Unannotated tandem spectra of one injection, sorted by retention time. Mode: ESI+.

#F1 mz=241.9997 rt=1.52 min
strong (>30%): 190.988 218.983
medium (5-30%): 134.998 153.009 162.993

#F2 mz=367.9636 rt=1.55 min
strong (>30%): 216.014 231.988
medium (5-30%): 200.041

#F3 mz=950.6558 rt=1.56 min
strong (>30%): 122.924 190.912 206.885 258.899 274.873
medium (5-30%): 223.024 242.926 290.847
weak (<5%): 213.152 603.019

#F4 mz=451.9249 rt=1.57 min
strong (>30%): 216.014 231.988
medium (5-30%): 253.970

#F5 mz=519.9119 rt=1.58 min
strong (>30%): 216.014 231.988
medium (5-30%): 253.970
weak (<5%): 141.900 200.040 212.841 214.841

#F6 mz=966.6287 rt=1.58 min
strong (>30%): 122.924 190.911 206.886 258.899 274.873
medium (5-30%): 290.847
weak (<5%): 594.194 719.167 818.403 956.354

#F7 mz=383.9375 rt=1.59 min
strong (>30%): 173.498 173.517 216.014 231.988
medium (5-30%): 124.531 286.505

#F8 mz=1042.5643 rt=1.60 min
strong (>30%): 122.924 124.923 206.885 274.873 280.829 282.828 290.846 348.819 350.814 366.788
medium (5-30%): 118.927 123.879 212.843 214.840 222.931 296.804 426.823 772.411

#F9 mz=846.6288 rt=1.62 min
strong (>30%): 122.924 206.886 274.873
medium (5-30%): 190.912 290.847

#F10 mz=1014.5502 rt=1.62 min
strong (>30%): 122.924 206.886 274.873 290.847
medium (5-30%): 190.911 358.836

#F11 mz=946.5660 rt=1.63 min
strong (>30%): 122.924 206.885 290.847
medium (5-30%): 190.911 208.972 274.873

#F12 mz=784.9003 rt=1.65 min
strong (>30%): 208.972
medium (5-30%): 192.998 210.971 363.008 400.964
weak (<5%): 230.954

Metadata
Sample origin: Sorghum bicolor
MS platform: Orbitrap Fusion
Sample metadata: strain: accession PI29; method: HSS T3 reversed-phase LC, positive ESI, Orbitrap Fusion; material: root
Title: Sorghum Root Metabolomics
Tags: Sorghum, root, plant
